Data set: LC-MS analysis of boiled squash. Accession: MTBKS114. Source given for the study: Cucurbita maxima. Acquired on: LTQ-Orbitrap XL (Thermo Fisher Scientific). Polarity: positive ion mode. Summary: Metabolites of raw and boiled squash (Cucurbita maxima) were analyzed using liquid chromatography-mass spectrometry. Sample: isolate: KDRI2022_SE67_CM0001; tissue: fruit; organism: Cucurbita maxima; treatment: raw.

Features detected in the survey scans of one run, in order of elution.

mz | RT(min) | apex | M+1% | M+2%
387.201 | 21.90 | 8.4e4 | 24 | -
720.380 | 21.93 | 3.0e5 | 32 | -
697.304 | 21.93 | 2.5e5 | 28 | -
331.190 | 21.93 | 1.6e5 | 22 | -
511.254 | 21.93 | 1.3e5 | 26 | -
1147.573 | 21.93 | 1.3e5 | 134 | -
367.211 | 21.93 | 8.5e4 | 15 | -
1283.597 | 21.93 | 7.8e4 | 77 | 24
377.134 | 21.93 | 7.1e4 | - | -
639.301 | 21.96 | 2.6e5 | 34 | 8
1204.612 | 21.96 | 2.1e5 | 52 | -
1187.585 | 21.96 | 2.0e5 | 50 | -
1042.559 | 21.96 | 1.4e5 | - | -
495.259 | 21.96 | 1.0e5 | 29 | -
558.327 | 21.96 | 1.0e5 | 33 | -
333.206 | 21.99 | 6.7e5 | 18 | -
315.195 | 21.99 | 2.7e5 | 18 | -
535.251 | 21.99 | 2.3e5 | 23 | -
1025.532 | 21.99 | 2.3e5 | 58 | -
1066.546 | 21.99 | 1.8e5 | 112 | -
478.264 | 21.99 | 1.4e5 | - | -
543.280 | 21.99 | 1.3e5 | - | -
1121.543 | 21.99 | 1.3e5 | 66 | -
287.200 | 21.99 | 1.0e5 | - | -
519.161 | 21.99 | 1.0e5 | 20 | -
374.232 | 21.99 | 9.4e4 | - | -
425.217 | 21.99 | 8.4e4 | - | -
296.625 | 21.99 | 7.6e4 | 22 | -
748.302 | 22.02 | 1.7e5 | 34 | -
827.335 | 22.02 | 8.6e4 | 45 | -
625.176 | 22.02 | 8.0e4 | - | -
566.244 | 22.05 | 1.9e5 | 26 | -
387.165 | 22.05 | 1.4e5 | - | -
689.279 | 22.08 | 1.1e5 | 38 | -
227.128 | 22.11 | 2.5e5 | 14 | -
424.218 | 22.11 | 2.3e5 | 16 | -
245.138 | 22.11 | 1.6e5 | - | -
349.139 | 22.11 | 1.4e5 | 15 | -
407.191 | 22.11 | 7.6e4 | - | -
319.190 | 22.13 | 5.7e5 | 19 | -
365.196 | 22.13 | 5.4e5 | 19 | -
527.249 | 22.13 | 4.6e5 | 28 | -
349.201 | 22.13 | 3.2e5 | - | -
374.144 | 22.13 | 3.1e5 | 14 | -
414.233 | 22.13 | 2.5e5 | 16 | -
549.230 | 22.13 | 2.5e5 | 28 | -
347.185 | 22.13 | 2.4e5 | 18 | -
473.180 | 22.13 | 1.8e5 | 27 | -
301.180 | 22.13 | 1.7e5 | - | -
1073.537 | 22.13 | 1.3e5 | 119 | -
572.306 | 22.13 | 1.1e5 | 34 | -
1070.517 | 22.13 | 7.3e4 | 65 | -
1053.491 | 22.13 | 7.1e4 | - | -
243.122 | 22.16 | 7.6e4 | - | -
282.097 | 22.19 | 1.4e5 | - | -
572.234 | 22.19 | 7.5e4 | - | -
231.159 | 22.22 | 1.6e5 | - | -
393.212 | 22.22 | 9.4e4 | 17 | -
410.238 | 22.22 | 7.0e4 | - | -
411.199 | 22.24 | 6.2e5 | 20 | -
307.102 | 22.24 | 3.5e5 | 12 | -
227.164 | 22.24 | 3.4e5 | 10 | -
389.217 | 22.24 | 3.0e5 | 17 | -
799.409 | 22.24 | 2.9e5 | 41 | -
794.453 | 22.24 | 2.5e5 | 42 | -
777.427 | 22.24 | 1.7e5 | 38 | -
151.112 | 22.24 | 1.0e5 | - | -
427.173 | 22.24 | 1.0e5 | - | -
167.143 | 22.24 | 9.8e4 | - | -
371.206 | 22.24 | 8.2e4 | - | -
416.176 | 22.24 | 8.1e4 | - | -
1004.520 | 22.24 | 7.8e4 | 86 | -
234.599 | 22.24 | 7.4e4 | - | -
209.150 | 22.27 | 7.9e4 | - | -
324.144 | 22.32 | 1.2e5 | - | -
148.953 | 22.41 | 9.1e4 | - | -
158.003 | 22.44 | 6.7e5 | - | -
375.165 | 22.46 | 2.1e5 | 14 | -
554.244 | 22.46 | 1.6e5 | 24 | -
127.039 | 22.49 | 2.2e5 | - | -
445.170 | 22.52 | 1.2e5 | - | -
289.092 | 22.54 | 5.4e5 | 12 | -
163.060 | 22.54 | 4.8e5 | 5 | -
846.339 | 22.54 | 4.8e5 | 37 | 10
348.129 | 22.54 | 3.1e5 | 13 | -
829.313 | 22.54 | 2.6e5 | 39 | -
415.160 | 22.54 | 2.5e5 | 16 | -
1017.492 | 22.54 | 2.4e5 | 103 | -
379.139 | 22.54 | 2.1e5 | 19 | -
485.123 | 22.54 | 2.0e5 | 20 | -
728.276 | 22.54 | 1.8e5 | 33 | -
1023.434 | 22.54 | 1.7e5 | 62 | 19
271.081 | 22.54 | 1.6e5 | - | -
851.295 | 22.54 | 1.4e5 | 38 | -
459.124 | 22.54 | 1.4e5 | 21 | -
453.115 | 22.54 | 1.3e5 | 18 | -
227.057 | 22.54 | 1.2e5 | 16 | -
721.255 | 22.54 | 1.1e5 | - | -
476.074 | 22.54 | 9.6e4 | - | -
549.196 | 22.54 | 8.1e4 | 28 | -
469.079 | 22.54 | 7.4e4 | - | -
474.197 | 22.54 | 7.1e4 | - | -
595.166 | 22.57 | 1.7e5 | 25 | -
536.234 | 22.57 | 8.1e4 | 25 | -
252.087 | 22.60 | 4.7e5 | 12 | -
235.175 | 22.60 | 1.7e5 | - | -
1275.571 | 22.62 | 1.2e5 | 67 | 34
683.292 | 22.62 | 1.1e5 | 36 | -
979.447 | 22.62 | 1.0e5 | 74 | -
356.097 | 22.62 | 9.4e4 | - | -
1143.560 | 22.62 | 7.6e4 | 142 | -
147.044 | 22.62 | 7.0e4 | - | -
315.134 | 22.65 | 3.3e5 | 17 | -
365.196 | 22.65 | 1.7e5 | 20 | -
366.644 | 22.65 | 1.4e5 | 29 | -
705.253 | 22.65 | 1.3e5 | 30 | -
412.218 | 22.65 | 1.3e5 | - | -
377.180 | 22.65 | 1.1e5 | 17 | -
225.148 | 22.70 | 4.9e5 | 13 | -
432.259 | 22.70 | 3.4e5 | 25 | -
387.201 | 22.70 | 2.8e5 | 22 | -
409.183 | 22.70 | 2.2e5 | 15 | -
480.201 | 22.70 | 8.0e4 | - | -
123.081 | 22.70 | 7.3e4 | - | -
349.201 | 22.72 | 7.3e4 | - | -
473.202 | 22.75 | 4.1e5 | 23 | -
251.128 | 22.75 | 2.7e5 | 15 | -
233.117 | 22.75 | 2.2e5 | 15 | -
695.292 | 22.75 | 1.6e5 | 34 | -
385.149 | 22.75 | 1.1e5 | 16 | -
490.228 | 22.75 | 1.1e5 | 21 | -
569.184 | 22.75 | 8.2e4 | - | -
205.122 | 22.75 | 8.1e4 | - | -
346.131 | 22.78 | 1.3e5 | 31 | -
361.112 | 22.78 | 7.9e4 | - | -
665.282 | 22.80 | 4.1e5 | 30 | 24
377.159 | 22.80 | 3.3e5 | 19 | -
393.154 | 22.80 | 3.3e5 | 18 | -
359.149 | 22.80 | 2.1e5 | - | -
313.143 | 22.80 | 1.2e5 | 27 | -
511.217 | 22.80 | 1.2e5 | 24 | -
395.170 | 22.80 | 7.9e4 | - | -
493.207 | 22.80 | 7.3e4 | - | -
574.249 | 22.83 | 3.8e5 | 28 | -
528.244 | 22.83 | 2.2e5 | 25 | -
235.175 | 22.83 | 1.2e5 | - | -
378.044 | 22.83 | 1.0e5 | - | -
375.144 | 22.83 | 8.3e4 | - | -
265.143 | 22.85 | 6.5e5 | 14 | -
444.223 | 22.85 | 5.9e5 | 23 | -
472.254 | 22.85 | 5.6e5 | 24 | -
462.197 | 22.85 | 3.1e5 | 20 | -
427.196 | 22.85 | 2.3e5 | 22 | -
493.181 | 22.85 | 7.1e4 | - | -
449.178 | 22.88 | 5.4e5 | 20 | -
235.175 | 22.88 | 2.2e5 | - | -
465.152 | 22.88 | 7.4e4 | - | -
495.197 | 22.91 | 1.9e5 | 25 | -
480.201 | 22.91 | 1.0e5 | 21 | -
235.185 | 22.94 | 2.9e5 | - | -
133.065 | 22.97 | 3.4e5 | 7 | -
171.149 | 23.05 | 6.6e5 | - | -
416.264 | 23.05 | 3.3e5 | 19 | -
438.233 | 23.05 | 3.0e5 | 20 | -
281.117 | 23.05 | 2.0e5 | 18 | -
354.176 | 23.05 | 1.4e5 | 18 | -
478.207 | 23.05 | 7.0e4 | - | -
204.105 | 23.08 | 8.8e4 | - | -
319.129 | 23.11 | 1.9e5 | 19 | -
475.217 | 23.14 | 1.9e5 | 22 | -
492.244 | 23.14 | 1.2e5 | - | -
665.282 | 23.17 | 3.0e5 | 40 | -
209.154 | 23.17 | 2.4e5 | 14 | -
393.188 | 23.17 | 7.3e4 | - | -
712.355 | 23.17 | 7.1e4 | 29 | -
689.279 | 23.19 | 1.4e5 | 30 | -
369.191 | 23.25 | 3.5e5 | 21 | -
658.343 | 23.25 | 1.2e5 | 39 | -
641.317 | 23.25 | 9.4e4 | - | -
191.143 | 23.25 | 8.6e4 | - | -
503.191 | 23.28 | 1.1e5 | 24 | -
417.173 | 23.31 | 1.3e5 | 18 | -
440.249 | 23.31 | 1.3e5 | 21 | -
471.186 | 23.31 | 1.2e5 | - | -
307.102 | 23.31 | 1.2e5 | 16 | -
842.402 | 23.31 | 1.0e5 | - | -
289.092 | 23.31 | 9.9e4 | - | -
488.212 | 23.31 | 7.0e4 | - | -
861.375 | 23.34 | 5.6e5 | 41 | -
453.173 | 23.34 | 5.1e5 | 19 | -
143.070 | 23.34 | 4.5e5 | - | -
205.122 | 23.34 | 3.9e5 | 12 | -
476.249 | 23.34 | 3.7e5 | 19 | -
878.402 | 23.34 | 3.1e5 | 44 | -
1025.507 | 23.34 | 2.8e5 | 102 | -
413.180 | 23.34 | 2.5e5 | 19 | -
215.107 | 23.34 | 1.6e5 | - | -
1039.465 | 23.34 | 1.3e5 | 51 | 22
501.155 | 23.34 | 1.2e5 | 18 | -
191.107 | 23.34 | 1.1e5 | - | -
